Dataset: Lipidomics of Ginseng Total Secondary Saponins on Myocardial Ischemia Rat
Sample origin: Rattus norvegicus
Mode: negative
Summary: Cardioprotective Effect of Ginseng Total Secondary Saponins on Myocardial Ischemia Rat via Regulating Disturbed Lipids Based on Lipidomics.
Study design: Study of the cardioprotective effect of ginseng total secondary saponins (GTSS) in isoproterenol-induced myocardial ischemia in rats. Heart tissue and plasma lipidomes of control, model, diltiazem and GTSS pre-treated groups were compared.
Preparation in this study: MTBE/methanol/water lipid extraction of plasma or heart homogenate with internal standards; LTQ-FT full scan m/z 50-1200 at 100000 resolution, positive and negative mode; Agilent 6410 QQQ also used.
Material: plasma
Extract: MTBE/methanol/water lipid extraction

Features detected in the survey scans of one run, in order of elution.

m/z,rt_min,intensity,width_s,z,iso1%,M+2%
782.496,14.90,3.3e3,9,-,-,-
937.708,14.92,6.4e3,9,1,60,-
964.728,14.92,4.9e3,9,-,-,-
870.550,14.92,4.4e3,17,-,-,-
853.503,14.92,2.6e3,11,-,-,-
990.744,14.92,2.2e3,8,-,-,-
418.293,14.92,1.3e3,10,-,-,-
828.501,14.92,1.2e3,7,-,-,-
845.568,14.93,3.2e3,37,-,-,-
716.551,14.93,1.2e3,10,-,-,-
963.724,14.95,4.8e3,7,-,-,-
820.565,14.95,3.9e3,39,-,-,-
886.555,14.95,3.3e3,48,-,-,-
873.708,14.95,1.3e3,11,-,-,-
850.562,14.97,6.4e3,69,1,53,-
879.597,14.97,3.9e3,7,-,-,-
828.580,14.97,2.4e3,26,-,-,-
832.612,14.97,1.9e3,39,-,-,-
742.540,14.99,2.0e3,21,-,-,-
748.571,15.01,2.6e3,17,-,-,-
717.584,15.01,2.1e3,5,-,-,-
896.774,15.03,2.8e3,7,-,-,-
766.540,15.03,1.7e3,12,-,-,-
778.562,15.06,1.8e3,13,-,-,-
747.482,15.06,1.5e3,13,-,-,-
856.613,15.06,1.4e3,16,-,-,-
716.497,15.08,9.8e2,8,-,-,-
816.533,15.10,4.2e3,16,-,-,-
898.581,15.10,4.1e3,33,1,60,-
816.511,15.10,4.0e3,17,-,-,-
762.521,15.10,2.5e3,25,-,-,-
853.503,15.10,2.3e3,20,-,-,-
418.294,15.10,9.7e2,5,-,-,-
792.533,15.12,4.8e3,31,-,-,-
913.708,15.13,2.2e3,5,-,-,-
850.483,15.13,2.0e3,9,-,-,-
894.550,15.15,3.2e3,15,-,-,-
883.495,15.15,2.2e3,13,-,-,-
828.555,15.17,5.6e3,13,1,53,-
600.391,15.19,5.1e3,9,-,-,-
